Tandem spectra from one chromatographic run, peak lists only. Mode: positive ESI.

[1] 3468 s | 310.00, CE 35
Abundant [>50%]: m/z 309.66
Low abundance [<10%]: m/z 267.68

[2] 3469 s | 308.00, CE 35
Abundant [>50%]: m/z 307.68
Low abundance [<10%]: m/z 265.68

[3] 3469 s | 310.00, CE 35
Abundant [>50%]: m/z 309.67
Low abundance [<10%]: m/z 267.60

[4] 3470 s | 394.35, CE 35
Abundant [>50%]: m/z 376.75

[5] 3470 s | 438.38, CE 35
Abundant [>50%]: m/z 420.76
Less abundant [10-50%]: m/z 238.74

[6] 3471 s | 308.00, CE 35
Abundant [>50%]: m/z 307.67
Low abundance [<10%]: m/z 265.71

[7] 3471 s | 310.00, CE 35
Abundant [>50%]: m/z 309.66
Low abundance [<10%]: m/z 267.75

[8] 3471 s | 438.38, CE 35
Abundant [>50%]: m/z 420.75
Less abundant [10-50%]: m/z 238.90

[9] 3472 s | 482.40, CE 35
Abundant [>50%]: m/z 464.73
Less abundant [10-50%]: m/z 282.93
Low abundance [<10%]: m/z 482.01 / 464.10

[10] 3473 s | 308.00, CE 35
Abundant [>50%]: m/z 307.63
Low abundance [<10%]: m/z 291.04 / 290.09 / 279.71 / 272.78 / 266.73 / 265.61

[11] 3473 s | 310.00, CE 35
Abundant [>50%]: m/z 309.70
Low abundance [<10%]: m/z 267.69

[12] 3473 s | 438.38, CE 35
Abundant [>50%]: m/z 420.69
Less abundant [10-50%]: m/z 238.91

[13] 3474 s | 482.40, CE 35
Abundant [>50%]: m/z 464.75
Less abundant [10-50%]: m/z 282.84

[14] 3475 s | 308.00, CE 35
Abundant [>50%]: m/z 307.66
Low abundance [<10%]: m/z 290.70 / 289.77 / 279.78 / 266.74 / 265.74

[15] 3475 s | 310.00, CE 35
Abundant [>50%]: m/z 309.63
Low abundance [<10%]: m/z 292.90 / 291.97 / 291.22 / 289.03 / 281.73 / 267.61 / 263.88

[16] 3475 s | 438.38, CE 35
Abundant [>50%]: m/z 420.75
Less abundant [10-50%]: m/z 238.91

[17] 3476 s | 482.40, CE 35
Abundant [>50%]: m/z 464.74
Less abundant [10-50%]: m/z 282.93

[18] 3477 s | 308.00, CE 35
Abundant [>50%]: m/z 307.70
Low abundance [<10%]: m/z 265.69

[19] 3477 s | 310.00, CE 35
Abundant [>50%]: m/z 309.63
Low abundance [<10%]: m/z 291.99 / 281.75 / 268.77 / 267.69 / 251.97

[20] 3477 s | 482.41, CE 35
Abundant [>50%]: m/z 464.78
Less abundant [10-50%]: m/z 282.92

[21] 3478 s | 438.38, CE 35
Abundant [>50%]: m/z 420.75
Less abundant [10-50%]: m/z 238.88

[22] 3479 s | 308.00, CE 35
Abundant [>50%]: m/z 307.70
Low abundance [<10%]: m/z 265.68

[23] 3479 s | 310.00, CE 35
Abundant [>50%]: m/z 309.64
Low abundance [<10%]: m/z 292.93 / 292.03 / 281.81 / 267.62

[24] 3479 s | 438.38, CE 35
Abundant [>50%]: m/z 420.77
Less abundant [10-50%]: m/z 238.77

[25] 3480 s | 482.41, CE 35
Abundant [>50%]: m/z 464.85
Less abundant [10-50%]: m/z 464.21 / 282.88

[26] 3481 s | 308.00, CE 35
Abundant [>50%]: m/z 307.71
Low abundance [<10%]: m/z 265.69

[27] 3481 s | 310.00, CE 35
Abundant [>50%]: m/z 309.68
Low abundance [<10%]: m/z 267.66

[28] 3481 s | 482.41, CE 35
Abundant [>50%]: m/z 464.76
Less abundant [10-50%]: m/z 282.87
Low abundance [<10%]: m/z 482.04

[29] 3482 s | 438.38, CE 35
Abundant [>50%]: m/z 420.71
Less abundant [10-50%]: m/z 238.80

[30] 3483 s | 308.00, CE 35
Abundant [>50%]: m/z 307.63
Low abundance [<10%]: m/z 289.82 / 279.76 / 266.89 / 265.69

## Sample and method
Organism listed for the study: Solanum lycopersicum
Instrument: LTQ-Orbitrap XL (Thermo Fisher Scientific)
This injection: cultivar: Micro-Tom; organism: Solanum lycopersicum; tissue: fruit; ecotype: Micro-Tom; dev stage: stage 4 fruit
Study: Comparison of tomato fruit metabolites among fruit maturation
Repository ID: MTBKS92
